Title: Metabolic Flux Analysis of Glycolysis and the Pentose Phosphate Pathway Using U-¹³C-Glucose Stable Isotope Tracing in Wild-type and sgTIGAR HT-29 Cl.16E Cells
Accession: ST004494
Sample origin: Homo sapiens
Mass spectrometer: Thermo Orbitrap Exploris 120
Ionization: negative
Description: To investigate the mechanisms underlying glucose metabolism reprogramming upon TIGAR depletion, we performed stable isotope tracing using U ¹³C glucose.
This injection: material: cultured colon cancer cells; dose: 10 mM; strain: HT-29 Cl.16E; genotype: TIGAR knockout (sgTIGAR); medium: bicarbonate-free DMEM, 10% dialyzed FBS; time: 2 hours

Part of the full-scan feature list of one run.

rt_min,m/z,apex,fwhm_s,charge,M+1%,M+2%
0.03,112.052,3.7e5,2,-,-,-
0.03,132.868,3.7e5,2,-,-,-
0.05,143.991,3.6e5,4,-,-,-
0.06,168.989,5.8e5,5,-,-,-
0.07,112.052,3.8e5,5,-,-,-
0.07,232.975,3.4e5,11,1,8,54
0.07,73.030,2.6e5,1,1,6,-
0.07,160.842,2.3e5,9,-,-,-
0.07,162.839,2.1e5,2,-,-,-
0.08,86.000,2.1e5,2,-,-,-
0.08,187.861,1.8e5,6,-,-,-
0.08,121.944,1.8e5,6,-,-,-
0.09,134.047,2.0e5,7,-,-,-
0.10,143.991,3.7e5,2,-,-,-
0.10,73.030,2.7e5,4,-,-,-
0.13,112.052,3.7e5,7,-,-,-
0.15,85.004,2.5e5,3,-,-,-
0.16,143.991,3.8e5,4,-,-,-
0.21,116.929,4.8e5,12,-,-,-
0.21,121.944,1.8e5,3,-,-,-
0.21,143.991,4.0e5,1,-,-,-
0.24,85.004,2.6e5,5,-,-,-
0.25,119.947,4.9e5,4,-,-,-
0.26,134.047,1.9e5,9,-,-,-
0.29,168.989,5.0e5,1,-,-,-
0.30,143.991,3.8e5,5,-,-,-
0.31,119.947,5.0e5,4,-,-,-
0.33,143.991,3.6e5,4,-,-,-
0.33,116.929,6.3e5,5,-,-,-
0.34,915.599,5.6e5,2,1,46,18
0.34,160.936,2.5e5,2,-,-,-
0.34,407.296,1.7e6,2,1,26,-
0.34,611.063,9.6e5,1,1,33,-
0.34,655.422,7.6e5,2,1,51,11
0.34,661.439,6.4e5,1,1,52,-
0.34,988.917,6.3e5,3,-,-,-
0.34,585.329,3.4e5,1,1,44,-
0.34,614.953,2.7e5,1,-,-,-
0.34,659.166,2.3e5,2,-,-,-
0.34,351.233,2.3e5,1,-,-,-
0.34,682.940,2.0e5,1,-,-,-
0.34,516.955,2.0e5,1,-,-,-
0.34,243.899,1.8e5,2,-,-,-
0.35,443.247,1.6e6,1,1,30,10
0.35,822.932,1.4e6,2,1,17,-
0.35,425.306,1.1e6,2,1,31,-
0.35,555.286,1.0e6,2,1,39,-
0.35,165.041,9.6e5,2,-,-,-
0.35,627.059,6.2e5,2,1,38,-
0.35,149.010,4.0e5,2,-,-,-
0.35,463.012,3.3e5,1,-,-,-
0.35,293.175,2.9e5,1,-,-,-
0.35,402.991,2.8e5,1,-,-,-
0.35,438.949,2.5e5,1,-,-,-
0.35,465.010,2.3e5,2,-,-,-
0.35,404.988,2.2e5,1,-,-,-
0.35,595.153,2.0e5,2,-,-,-
0.35,461.364,2.0e5,1,-,-,-
0.35,461.015,1.9e5,1,-,-,-
0.35,848.535,1.8e6,1,1,63,16
0.35,656.947,1.7e6,2,-,-,-
0.35,449.135,1.5e6,2,1,26,-
0.35,543.296,1.5e6,2,1,25,-
0.35,434.266,1.3e6,2,-,-,-
0.35,862.445,1.1e6,1,1,46,-
0.35,91.022,9.7e5,2,-,-,-
0.35,242.176,9.6e5,2,1,18,-
0.35,402.135,9.0e5,2,-,-,-
0.35,626.039,8.2e5,2,1,32,94
0.35,321.207,7.3e5,1,-,-,-
0.35,375.185,6.5e5,1,-,-,-
0.35,860.535,6.5e5,2,1,60,-
0.35,299.026,6.4e5,2,-,-,-
0.35,297.047,6.4e5,4,-,-,-
0.35,325.217,6.0e5,2,-,-,-
0.35,558.260,5.4e5,2,1,27,-
0.35,373.045,4.7e5,4,-,-,-
0.35,447.064,4.0e5,1,-,-,-
0.35,313.079,3.5e5,2,-,-,-
0.35,225.008,3.3e5,1,-,-,-
0.35,121.030,2.9e5,2,-,-,-
0.35,567.286,2.7e5,2,-,-,-
0.35,551.285,2.2e5,1,-,-,-
0.35,612.956,2.1e5,2,-,-,-
0.35,448.968,2.1e5,2,-,-,-
0.35,291.091,2.1e5,2,-,-,-
0.35,429.051,1.9e5,2,-,-,-
0.35,359.154,1.9e5,1,-,-,-
0.35,499.307,1.8e5,1,-,-,-
0.35,441.108,1.7e5,1,-,-,-
0.35,301.166,1.9e6,2,-,-,-
0.35,359.165,1.0e6,2,1,32,-
0.35,157.123,5.2e5,2,-,-,-
0.35,527.088,5.1e5,1,-,-,-
0.35,126.905,4.8e5,2,-,-,-
0.35,468.970,4.7e5,2,-,-,-
0.35,219.175,4.5e5,1,-,-,-
0.35,410.221,4.4e5,1,-,-,-
0.35,381.247,4.0e5,1,-,-,-
0.35,447.120,3.9e5,2,-,-,-
